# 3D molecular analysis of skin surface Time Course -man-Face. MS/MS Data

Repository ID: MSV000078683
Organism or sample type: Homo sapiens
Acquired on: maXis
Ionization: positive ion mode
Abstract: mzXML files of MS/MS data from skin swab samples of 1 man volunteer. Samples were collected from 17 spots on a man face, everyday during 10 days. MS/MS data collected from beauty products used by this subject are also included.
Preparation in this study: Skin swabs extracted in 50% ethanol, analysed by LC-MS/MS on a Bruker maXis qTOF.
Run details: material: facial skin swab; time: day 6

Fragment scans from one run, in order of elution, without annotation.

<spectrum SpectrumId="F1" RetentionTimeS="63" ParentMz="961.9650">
<x>959.9734 501.8579 698.3881 795.3117 449.0711 564.9375 303.7586 752.0739 430.8001 249.0687 943.9983 497.8975 945.0504 695.2568 950.8167 959.8350 514.8984 427.9462 960.2851 296.1409 615.7202 529.3235</x>
<rel>100 40 38 32 29 28 27 26 26 25 21 17 16 14 14 13 12 11 11 10 10 10</rel>
</spectrum>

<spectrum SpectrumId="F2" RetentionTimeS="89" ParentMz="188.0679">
<x>137.0628 118.0662 146.0586 144.0873 125.9879 165.9833 116.0508 117.0553 144.0372 121.9614 145.8463 170.0490 145.8919 116.9261 146.1830</x>
<rel>100 95 81 80 77 69 66 64 63 59 56 56 39 17 12</rel>
</spectrum>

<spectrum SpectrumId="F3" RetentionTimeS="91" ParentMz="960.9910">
<x>864.9521 702.3646 954.6621 352.9191 197.0352 626.9220 741.0128 943.9858 958.0165 770.0167 647.3936 944.2366 168.8986 211.2284</x>
<rel>100 94 94 91 86 83 83 80 77 74 60 37 17 17</rel>
</spectrum>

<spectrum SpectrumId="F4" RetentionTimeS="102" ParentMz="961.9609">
<x>959.9619 613.7020 958.7870 961.9638 861.9229 249.0687 706.7179 887.5756 273.2001 557.0087 506.7744 873.0019 769.7408 944.5671 958.8856 705.0892 958.0168 760.9366 345.2220 693.0911 475.8097 565.0795 767.7983 960.2235 691.3526 336.2725</x>
<rel>100 48 42 42 38 34 34 33 32 30 28 25 20 20 19 18 18 15 15 14 13 12 12 12 10 5</rel>
</spectrum>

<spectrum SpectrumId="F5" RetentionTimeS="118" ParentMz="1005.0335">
<x>943.9780 919.0629 944.9939 842.9852 957.4441 706.8502 959.2863 938.5395 944.0482 844.0141 719.2866 768.2452 944.7202 678.0310 747.9533 810.3801 948.8355 633.3271 975.3931 844.0546 943.0386 789.8710 545.9132 791.0294 122.0297 728.3734</x>
<rel>100 39 36 33 33 30 28 25 25 24 23 22 21 21 20 19 19 16 16 12 10 9 8 8 4 4</rel>
</spectrum>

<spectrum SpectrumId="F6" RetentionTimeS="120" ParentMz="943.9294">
<x>777.5238 939.9175 607.2744 938.3500 623.9454 927.9111 537.7361 432.1436 605.0596 598.7606 643.8636 805.3167 499.5997 512.1019 922.0516 779.0618 596.0899 715.8740 848.7211 661.0516 375.4316 766.6348 834.3679 776.6638 858.1927 377.8690 924.5614</x>
<rel>100 90 85 79 63 63 62 60 58 54 54 54 52 52 52 50 48 46 44 40 37 37 37 33 33 25 23</rel>
</spectrum>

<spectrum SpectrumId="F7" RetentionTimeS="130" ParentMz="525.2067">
<x>525.2019 513.7562 491.4345 451.4994 466.2247 517.2493 139.0552 249.1251 229.0491 299.1935 492.4322 523.1870 129.0965 351.1826 523.3084 241.1388 243.9999 503.1828 468.5654 469.8545 477.8957 521.6766 523.2734 506.0173 436.1496 438.0678 274.8209 484.2822</x>
<rel>100 49 36 34 34 34 32 31 27 26 26 26 25 25 24 24 21 20 19 19 19 19 19 18 16 16 16 15</rel>
</spectrum>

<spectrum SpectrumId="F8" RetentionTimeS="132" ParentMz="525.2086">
<x>525.2089 523.2995 452.8448 357.1451 316.1300 504.2098 350.1797 223.0880 512.2006 424.1170 425.4584 285.0668 464.3482 475.2102 477.2516 213.0284 486.1890 325.1751 313.1609 522.2584 474.7027 155.0708 367.1211 402.0847 522.8724 284.1635</x>
<rel>100 50 45 34 34 34 33 32 32 31 31 30 30 27 27 26 26 25 24 22 21 18 18 16 14 11</rel>
</spectrum>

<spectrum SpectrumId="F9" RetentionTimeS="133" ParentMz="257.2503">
<x>97.0641 241.1169 185.1508 200.1989 135.1143 249.0997 251.1552 257.2509 107.0872 167.1415 125.1359 237.2202 193.0823 229.1242 243.1113 81.8684 181.1590</x>
<rel>100 53 51 43 39 36 36 36 35 34 34 30 30 29 28 23 19</rel>
</spectrum>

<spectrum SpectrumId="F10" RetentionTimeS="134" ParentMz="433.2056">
<x>433.2020 419.8654 174.0930 256.1192 322.1854 428.2220 308.1903 431.2669 127.0895 172.0064 284.1270 268.1541 406.2142 247.0874 155.0982 199.1754 197.0743 303.2141 241.0615</x>
<rel>100 52 46 41 41 41 38 37 35 35 34 32 32 31 27 27 24 19 5</rel>
</spectrum>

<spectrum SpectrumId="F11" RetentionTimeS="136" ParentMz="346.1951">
<x>242.1506 285.2049 239.1464 154.0639 125.0537 284.2847 125.0960 340.1853 344.1245 304.1715 265.9263 297.1590 215.1399 299.8274 213.0780 286.8307 187.1061 214.1194 218.0750 309.1485 229.1215 201.1268 215.1049 327.1596 109.1424</x>
<rel>100 83 75 71 67 67 65 64 64 62 60 59 57 57 56 56 46 46 46 41 40 38 24 24 10</rel>
</spectrum>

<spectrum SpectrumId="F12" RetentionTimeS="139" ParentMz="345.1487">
<x>274.1387 263.1459 343.2061 77.8931 155.0811 342.6717 127.0829 228.9741 186.1233 188.9785 214.1276 329.0815 291.2874 209.1943 298.1757 328.2047 98.0196 257.0696 326.1707 173.1230 239.1497 343.3499 339.9728 214.1366 317.2003 236.1093 246.8813 273.0721</x>
<rel>100 85 72 67 67 66 64 64 63 63 63 63 61 60 60 60 58 58 55 54 54 51 49 48 43 39 37 37</rel>
</spectrum>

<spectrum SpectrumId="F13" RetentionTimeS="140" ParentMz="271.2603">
<x>229.2150 140.1088 233.2290 99.0450 240.0400 165.0284 207.0952 256.0908 269.1291 211.0956 253.0011 259.1287 242.1910 175.9284 226.0680 254.0913 255.1711 237.1532 258.9109 142.1327 264.0797 245.1268 254.2436</x>
<rel>100 46 46 42 41 39 37 37 37 34 33 32 31 30 28 28 28 27 24 23 21 20 15</rel>
</spectrum>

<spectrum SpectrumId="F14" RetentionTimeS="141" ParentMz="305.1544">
<x>305.1571 275.1677 231.1142 287.1450 209.9116 158.1296 285.1613 138.0620 105.0703 303.1381 205.0381 285.1949 188.0685 227.1705 287.2085 197.1611 226.7867 263.1974 205.1037 271.0857 303.2248</x>
<rel>100 8 8 8 8 7 7 7 7 7 6 6 6 6 6 5 4 4 3 3 3</rel>
</spectrum>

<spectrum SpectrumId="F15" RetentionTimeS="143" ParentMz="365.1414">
<x>363.1612 321.1220 136.0767 247.0939 298.8874 185.1265 365.1424 355.7179 261.1446 303.2040 308.1312 299.1215 342.1633 323.2262 179.0413 239.0850 121.0949 173.0077 310.1819 301.1351 340.1304 301.7294</x>
<rel>100 46 40 40 38 36 36 35 34 34 33 32 32 31 30 30 29 29 28 27 24 5</rel>
</spectrum>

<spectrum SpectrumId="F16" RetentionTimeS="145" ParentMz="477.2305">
<x>477.2342 475.2439 440.8305 429.2488 474.9163 146.0966 113.1099 185.0809 247.1253 475.1983 212.0887 470.2694 475.1202 266.0727 458.2493 121.0358 241.0835 330.1909 229.1181 344.1803 260.7911 170.8938 403.0840 281.0859 340.1490 431.0320 459.2511 199.0830</x>
<rel>100 58 33 32 31 28 25 25 24 23 22 22 22 21 21 19 19 18 17 17 17 16 16 15 15 15 15 14</rel>
</spectrum>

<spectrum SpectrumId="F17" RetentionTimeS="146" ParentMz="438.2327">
<x>277.1059 111.1120 267.1385 436.2624 431.5237 195.1236 414.8809 165.0923 296.1925 325.2404 417.4062 358.2149 282.1914 382.7327 381.1302 265.1449 200.2248 415.2012 328.1002 368.8055 203.0708</x>
<rel>100 71 59 59 58 57 55 48 48 46 44 43 40 39 37 36 35 34 31 16 6</rel>
</spectrum>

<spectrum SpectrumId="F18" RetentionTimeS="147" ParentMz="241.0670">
<x>239.0869 241.0690 197.1295 182.0579 213.1885 177.0865 132.1050 178.2193 181.0462 129.0663 137.9241 221.1129 121.1036 181.1620 222.0668 223.1121 132.0303 155.1082 156.0839 196.8287 141.0929 166.0013 207.1410 153.0922 155.1504 223.0051 109.1050 226.0620</x>
<rel>100 50 25 17 17 16 16 16 16 15 15 15 14 14 14 14 14 14 14 14 13 13 13 13 13 13 12 12</rel>
</spectrum>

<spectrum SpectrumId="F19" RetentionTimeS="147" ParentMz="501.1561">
<x>501.1538 455.0294 472.6675 495.2544 218.9665 129.0966 283.1592 472.7411 476.2441 491.6997 246.1374 255.0948 299.1765 201.9887 499.3554 417.2800 498.6530 465.2114 301.0901 127.0290 366.1270 415.1401 499.1825 241.1297 499.2754 458.7177 207.8491 370.9834</x>
<rel>100 46 41 40 38 37 37 34 32 32 32 29 28 28 28 26 26 25 24 23 23 23 23 22 22 19 19 19</rel>
</spectrum>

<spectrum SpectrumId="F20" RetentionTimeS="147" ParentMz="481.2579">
<x>473.2432 478.2358 478.2635 299.1111 221.0714 260.0393 347.1922 241.1235 420.1716 479.2588 382.2615 265.1253 220.0723 262.1136 268.1184 194.0546 239.0850 391.1616 307.2199 463.2730 329.1319 345.0594 156.1212 458.2362 293.0972 263.1199 370.1290 310.2414</x>
<rel>100 95 86 84 83 80 80 72 72 72 66 61 59 56 56 55 53 53 50 50 47 47 45 45 44 42 39 36</rel>
</spectrum>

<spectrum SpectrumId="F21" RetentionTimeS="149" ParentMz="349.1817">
<x>349.1842 239.0906 185.0802 322.1572 283.9259 139.0381 110.0321 125.0610 84.0768 153.1193 122.0429 106.0765 188.1067 254.7961 347.1848 318.1083 329.1753 193.0910 157.1301 290.9715 297.1523 164.0582 239.1189 260.0233 332.1683 215.0992 293.1177 253.1183</x>
<rel>100 30 20 19 15 15 13 13 13 12 12 12 12 12 12 11 11 11 10 10 10 10 10 10 9 9 9 8</rel>
</spectrum>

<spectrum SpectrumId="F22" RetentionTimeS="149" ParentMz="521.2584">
<x>519.6335 521.2529 472.4297 489.8744 480.4975 163.0782 134.0505 430.1768 130.0573 456.1213 513.9483 413.2810 444.1629 301.1512 450.1855 256.1035 220.0665 514.6233 303.1693 307.1189 462.1258 263.1361 319.1634 498.4887 502.0455 197.0997 505.5523 518.2824</x>
<rel>100 96 46 45 41 36 33 32 31 31 31 29 29 29 29 28 27 27 26 25 25 24 24 24 24 24 24 24</rel>
</spectrum>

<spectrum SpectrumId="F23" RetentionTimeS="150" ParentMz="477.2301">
<x>477.2335 416.2317 120.0807 281.1090 474.7901 181.9934 327.9485 164.8545 467.7346 475.3107 237.1225 338.2023 201.9887 387.2507 389.1212 125.1606 319.2238 109.0634 90.0540 275.1346 245.0083 390.7680 294.9024 457.2227 299.1110 173.9776 243.1210 474.2655</x>
<rel>100 32 27 27 27 26 26 26 26 25 24 24 23 23 23 22 21 20 20 19 19 19 18 17 16 16 16 15</rel>
</spectrum>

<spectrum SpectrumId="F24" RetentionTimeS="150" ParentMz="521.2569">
<x>521.2557 252.1028 518.9938 519.7150 512.2870 514.2800 498.4930 244.1337 477.2001 289.1376 137.9287 258.0916 340.9200 241.0771 221.1276 263.1360 341.2177 415.7080 344.1763 477.1653 155.0785 170.0932 342.8889 480.9814 512.6204 320.1561 233.1611 307.1676</x>
<rel>100 35 34 31 28 28 27 26 26 25 25 25 25 23 22 22 22 22 21 21 20 20 20 20 20 18 17 17</rel>
</spectrum>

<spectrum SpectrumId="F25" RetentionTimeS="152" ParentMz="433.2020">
<x>433.2048 431.2455 431.2049 391.8624 427.4722 138.9122 294.2294 380.9278 323.1401 365.8032 296.0450 422.6801 159.0594 185.1646 219.0695 221.1098 430.7382 194.0157 169.0798 219.0489 426.2393 177.0150 355.2036 90.9724 182.9666 280.0055</x>
<rel>100 12 7 6 6 6 6 6 6 6 6 6 6 6 6 5 5 5 5 5 5 5 5 5 5 5</rel>
</spectrum>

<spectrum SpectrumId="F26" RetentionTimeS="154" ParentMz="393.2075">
<x>389.2389 250.1630 287.1678 274.1417 373.1984 127.1097 245.1080 368.1672 385.8419 181.1057 212.0914 259.0517 251.1493 375.1850 150.0245 390.2133 365.7081 182.0820 260.9740 279.0971 339.1876 371.7580 337.1672 308.1450 183.1039 335.1056 367.2169 149.0266</x>
<rel>100 86 84 78 75 70 70 68 68 65 65 65 64 64 62 62 61 59 59 58 57 57 55 51 49 49 49 48</rel>
</spectrum>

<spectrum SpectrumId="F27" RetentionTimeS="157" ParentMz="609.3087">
<x>609.3040 606.5253 459.1658 568.0363 340.1527 100.0399 488.2549 178.0176 279.1107 392.9195 372.1154 560.9951 228.0355 275.0787 485.1726 259.0904 381.1031 607.3392 373.2604 592.0839 245.1208 478.7104 511.3419 323.0225 392.8366 588.7856 607.1970 419.1608</x>
<rel>100 24 23 23 22 21 21 20 20 20 19 19 19 18 18 17 17 17 17 17 16 15 15 14 14 14 14 13</rel>
</spectrum>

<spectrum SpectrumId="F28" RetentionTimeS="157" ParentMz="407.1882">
<x>407.1924 172.0667 391.1973 327.8840 371.2214 160.0753 154.1284 214.1633 261.1223 250.0751 341.2401 400.7020 111.0785 357.2213 404.2078 404.7080 289.1243 388.0035 211.1160 349.1750 389.1609 360.1992 141.9857 299.1836 265.1547 307.1539</x>
<rel>100 34 32 31 31 29 28 28 28 27 27 27 26 25 25 25 23 23 22 22 22 21 18 18 16 16</rel>
</spectrum>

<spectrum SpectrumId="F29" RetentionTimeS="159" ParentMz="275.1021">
<x>202.0868 159.0883 120.0771 242.0981 168.1057 166.0501 184.0748 214.1108 180.0494 231.1204 170.0648 258.1141 156.0814 132.0967 130.0604 157.1326 149.0559 258.1461 160.0929 259.0839 273.0917 185.1106 216.9597 203.0850 275.1054 268.1707 273.1279 260.1325</x>
<rel>100 77 66 51 45 44 43 42 38 38 38 38 37 36 35 35 34 34 32 32 31 30 30 29 29 29 22 12</rel>
</spectrum>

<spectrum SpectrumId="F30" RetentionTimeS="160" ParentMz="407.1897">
<x>407.1881 378.0044 404.7044 399.9328 148.9537 102.0544 237.1346 367.1977 301.1037 328.1610 349.1741 404.1910 210.1133 232.1166 154.0490 201.1267 113.9877 208.1188 216.1452 293.1106 347.2142 386.2211 241.0677 257.0948 391.2006 203.1812 224.1775 384.2367</x>
<rel>100 25 21 21 20 20 18 18 16 16 16 16 16 16 15 15 15 15 14 14 14 14 14 14 14 13 13 13</rel>
</spectrum>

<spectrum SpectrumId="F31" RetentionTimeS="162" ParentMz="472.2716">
<x>455.2538 440.4455 465.4772 472.2775 456.2450 470.0228 103.0380 242.1412 264.8109 445.4721 468.4448 379.1042 177.1102 358.1693 468.6677 457.2820 294.1166 279.2200 457.1884 306.1985 272.1614 355.0160 456.3504 255.1327 229.1545 367.2434 129.0988 470.7307</x>
<rel>100 49 48 46 44 44 42 40 40 39 39 37 37 37 37 34 34 32 32 31 31 30 30 28 27 27 27 27</rel>
</spectrum>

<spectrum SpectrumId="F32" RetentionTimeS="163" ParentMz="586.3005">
<x>515.2194 471.8589 586.3034 512.2827 208.1075 584.4420 494.2938 421.1636 200.1374 367.2080 186.1274 261.1350 350.1915 391.2601 580.6470 250.9728 579.6356 543.2225 583.7734 433.2163 305.1618 522.2407 177.1131 521.2531 226.0770 294.1886 343.1581 555.7837</x>
<rel>100 89 87 82 79 79 78 76 74 72 69 65 64 62 62 60 58 57 57 56 54 54 53 53 51 51 51 51</rel>
</spectrum>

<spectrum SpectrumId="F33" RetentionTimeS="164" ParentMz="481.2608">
<x>481.2612 479.2490 412.1935 80.0937 187.1118 265.1417 130.8575 475.7278 274.1486 429.8923 295.1728 238.1106 478.2881 345.4146 418.1183 425.2131 176.0632 227.1017 265.1061 155.0588 325.8294 327.0700 103.0361 181.9157 283.1887 461.2066 191.1077 372.7069</x>
<rel>100 31 18 17 16 15 15 13 13 13 13 12 12 11 11 11 11 11 11 11 11 11 11 11 11 11 10 10</rel>
</spectrum>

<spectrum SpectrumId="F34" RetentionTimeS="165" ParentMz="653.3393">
<x>653.3354 609.8039 526.2606 633.9791 650.3604 650.6027 185.0403 331.9400 171.1098 643.4606 439.0021 612.6628 223.1568 507.2590 317.1791 265.1579 527.1239 211.0292 540.2737 305.1584 489.1041 617.1440 651.3149 398.0966 590.0370 254.1168 435.9424 643.0770</x>
<rel>100 15 14 14 14 14 12 11 11 11 11 10 10 10 10 9 9 9 9 8 8 8 8 8 8 8 8 7</rel>
</spectrum>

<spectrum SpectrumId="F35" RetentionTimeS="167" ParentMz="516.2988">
<x>499.2725 516.2952 473.7323 514.2482 514.6545 435.2315 379.6625 403.0914 133.0815 283.1415 299.0902 89.8784 241.0708 192.1048 421.1837 269.9594 270.1132 302.2134 455.2542 500.2906 503.3213 513.6661 160.0751 453.0952 252.1659 513.2963 186.1191 281.1723</x>
<rel>100 71 32 31 26 25 24 24 23 22 22 21 21 21 21 20 20 20 20 20 20 20 19 19 19 19 18 18</rel>
</spectrum>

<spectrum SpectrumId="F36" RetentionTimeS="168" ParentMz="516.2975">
<x>499.2743 501.2702 503.3090 514.5460 482.5275 100.0736 500.2736 514.7808 177.1102 296.1579 511.0261 250.7740 444.5149 121.0816 130.0662 170.0776 293.7652 283.1448 471.2576 110.0320 272.1286 246.1341 255.1200 286.1433 336.0862 109.0633 297.0834 453.3367</x>
<rel>100 45 34 28 27 26 26 26 25 25 25 24 23 22 21 21 20 19 19 18 18 18 18 18 17 17 17 17</rel>
</spectrum>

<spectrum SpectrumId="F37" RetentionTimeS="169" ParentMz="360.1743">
<x>360.1708 317.1609 323.9670 316.1727 265.2450 177.7890 344.1650 260.1547 201.1236 247.1218 342.2167 129.0988 232.1712 120.0785 316.6861 189.0878 202.1215 248.0363 293.0936 160.1380 245.1836 248.0833 230.1227 132.0508 232.1197 110.8456 320.1631 104.9479</x>
<rel>100 50 43 40 37 36 36 34 31 31 31 31 29 29 29 27 27 27 27 26 26 25 24 24 23 22 22 22</rel>
</spectrum>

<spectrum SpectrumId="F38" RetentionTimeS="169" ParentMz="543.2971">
<x>543.2993 498.4807 446.8174 489.0197 470.2083 498.2883 517.6931 151.0329 312.1336 481.2256 426.2843 530.7988 489.4832 326.1307 481.0029 305.1511 343.6741 136.0766 400.1000 417.2106 524.2482 261.1169 304.0048 510.6078 514.2571 541.6755 381.0637 488.2146</x>
<rel>100 41 39 32 31 31 30 29 29 29 27 27 26 26 25 24 23 23 23 22 22 22 22 22 22 22 21 21</rel>
</spectrum>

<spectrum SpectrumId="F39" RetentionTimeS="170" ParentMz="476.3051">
<x>459.2777 476.3083 460.2909 363.6557 242.1568 371.2225 440.7506 474.7480 265.1706 158.0970 144.0850 353.2146 422.2301 318.0158 133.0820 373.7177 432.2182 110.0717 280.0155 200.0641 252.1280 297.1350 449.7547 396.8939 309.1835 342.1926 473.2560 336.0936</x>
<rel>100 91 46 36 34 33 32 32 32 30 30 30 30 29 28 28 28 28 27 25 25 25 25 24 24 24 23 22</rel>
</spectrum>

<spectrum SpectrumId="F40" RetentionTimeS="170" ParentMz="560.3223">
<x>543.2996 465.4473 544.2948 558.0096 551.2834 173.0574 547.3371 129.0988 245.0457 523.0005 99.0449 242.1908 560.3183 122.8511 196.8593 292.1506 519.2839 419.2092 545.2835 235.0491 338.0888 267.1415 524.3487 558.7809 305.1407 486.2642 269.0022 385.1542</x>
<rel>100 50 46 46 43 41 41 40 40 39 38 36 36 35 35 34 32 31 31 30 30 29 29 29 28 28 27 27</rel>
</spectrum>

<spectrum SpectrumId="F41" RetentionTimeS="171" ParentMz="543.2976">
<x>543.3032 239.0995 540.0652 498.4823 217.1004 541.7733 159.0946 158.1021 317.1718 199.0902 220.1344 480.4753 489.5132 177.1024 516.9194 541.2679 541.3044 175.9917 383.1882 541.5231 349.1730 393.2151 455.2386 228.9378 113.1013 155.0728 353.1774 191.0801</x>
<rel>100 35 34 33 32 32 30 29 29 29 29 29 29 28 28 28 28 28 28 28 27 27 27 26 26 26 26 25</rel>
</spectrum>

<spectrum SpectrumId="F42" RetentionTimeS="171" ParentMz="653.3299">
<x>653.3363 604.9132 651.1062 610.9639 231.9865 323.1403 646.1589 400.1720 463.7444 646.8776 220.1137 439.7152 538.5307 564.1811 649.1626 609.3317 225.1173 553.2902 422.0585 570.2056 399.2289 297.1591 331.1534 561.1691 435.1737 616.0761 342.1412 444.1167</x>
<rel>100 14 12 11 10 9 9 9 9 9 9 9 9 9 8 8 8 8 8 7 7 7 7 7 7 7 6 6</rel>
</spectrum>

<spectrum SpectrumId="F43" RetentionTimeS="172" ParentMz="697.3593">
<x>697.3640 681.3157 637.9236 694.9318 603.2354 185.1024 438.2265 474.2396 455.2035 693.0862 468.2169 581.3138 653.3275 532.1620 219.0902 320.9686 605.2119 651.5126 376.0222 479.0454 682.1680 695.3495 199.0913 660.2797 453.2650 506.2416 505.1988 170.0621</x>
<rel>100 37 32 30 27 26 26 26 25 25 25 25 25 24 24 24 23 23 22 22 20 19 19 19 18 18 18 17</rel>
</spectrum>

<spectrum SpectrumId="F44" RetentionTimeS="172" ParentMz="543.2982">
<x>543.2996 95.0492 480.4754 493.2899 427.7366 541.2408 202.0538 430.5154 527.8962 133.0826 265.7415 311.1536 443.1568 458.6582 532.3228 305.1467 456.2446 523.7977 325.1900 518.9896 288.1454 173.0797 249.1443 471.2538 482.2570 541.2762 127.0380 312.0074</x>
<rel>100 24 22 18 17 17 16 16 15 14 14 14 14 14 14 13 13 13 13 13 12 12 12 12 12 12 11 11</rel>
</spectrum>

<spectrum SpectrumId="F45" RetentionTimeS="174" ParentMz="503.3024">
<x>503.3082 501.2508 415.2558 177.1142 140.9630 327.2102 494.2585 486.2908 501.7605 421.8501 239.0879 191.1461 265.1675 77.9160 242.1507 289.1310 366.9578 391.2522 501.5774 403.4355 283.1584 285.1317 397.2431 285.0606 380.0934 268.0891 401.7184</x>
<rel>100 57 53 52 48 47 41 38 38 38 37 34 32 32 32 32 31 31 31 30 29 29 29 28 28 26 26</rel>
</spectrum>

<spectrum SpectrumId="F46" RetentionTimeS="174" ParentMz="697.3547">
<x>697.3544 695.3307 238.0935 111.0826 572.6465 583.0475 685.8066 694.3602 622.0831 317.0584 382.1021 653.0630 426.1081 689.3763 121.0423 649.3757 207.0866 546.7137 586.3779 679.4158 507.1422 271.1087 693.4217 119.1231 304.0884 436.1417 565.2690 197.0633</x>
<rel>100 21 19 16 16 16 16 16 15 14 14 14 13 13 13 13 12 12 12 12 11 11 11 11 11 11 11 10</rel>
</spectrum>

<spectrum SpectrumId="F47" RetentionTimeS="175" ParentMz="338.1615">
<x>338.1626 145.0974 319.0319 299.1318 282.1111 143.1239 247.1690 188.1067 241.1359 302.9892 220.1167 281.1025 322.9829 335.6525 315.0310 108.0742 290.0895 291.1786 239.1250 320.1990 129.0899 224.7532 289.0903 282.0643 267.1677 157.9695 332.7635 228.1826</x>
<rel>100 17 14 13 12 12 12 11 11 11 10 10 10 10 9 8 8 8 8 8 7 7 7 6 6 6 5 5</rel>
</spectrum>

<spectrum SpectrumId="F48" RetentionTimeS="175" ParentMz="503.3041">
<x>503.3033 501.2619 221.1379 501.7663 449.5312 291.1481 317.1718 392.9784 218.9106 397.2590 323.6664 239.1373 353.2223 195.1013 241.0618 177.1132 347.1181 459.2722 113.0548 275.0918 262.0621 267.1710 394.8666 327.1958 500.7353 113.0209 175.0978 283.1603</x>
<rel>100 52 37 33 27 25 25 24 23 23 22 22 22 21 21 21 21 21 20 20 20 20 20 20 20 19 19 19</rel>
</spectrum>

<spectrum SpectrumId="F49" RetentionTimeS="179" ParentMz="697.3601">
<x>697.3645 298.1549 380.1864 367.6710 188.9921 665.9429 694.3909 322.0428 551.8866 497.6713 151.0917 483.1008 381.0678 621.2641 241.0648 452.1978 622.2368 286.1200 354.2067 393.0927 695.0262 680.9625 120.0807 459.2550 475.0938 611.3083 636.0901 465.1212</x>
<rel>100 10 10 10 10 10 9 9 9 9 8 8 8 8 8 8 8 8 8 8 8 7 7 7 7 7 7 7</rel>
</spectrum>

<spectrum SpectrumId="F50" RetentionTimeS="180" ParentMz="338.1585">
<x>338.1629 336.2011 303.1450 195.1318 230.1228 269.1492 171.1175 120.0829 263.0844 281.1425 316.1447 288.9482 323.2225 133.0821 195.0484 327.2065 277.1124 295.2033 335.6509 190.1266 243.1086 322.2107 333.9626 143.1334 257.2450 279.1736 308.1451 320.1704</x>
<rel>100 10 8 8 7 7 7 6 6 6 6 6 6 6 6 6 6 6 5 5 5 5 5 5 5 4 4 4</rel>
</spectrum>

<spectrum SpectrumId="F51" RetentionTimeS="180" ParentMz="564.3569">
<x>547.3388 564.3603 556.9414 539.9218 466.2250 138.8770 110.0676 491.2444 495.2677 350.0722 556.3139 176.1026 548.3339 543.2103 486.0669 266.1552 268.1575 238.8757 323.1045 505.7984 507.1376 133.0867 456.1127 506.2819 494.9621 239.0911 288.3463 127.8626</x>
<rel>100 83 34 31 27 26 24 24 22 21 21 21 21 20 19 19 19 18 18 18 18 17 17 17 17 17 17 16</rel>
</spectrum>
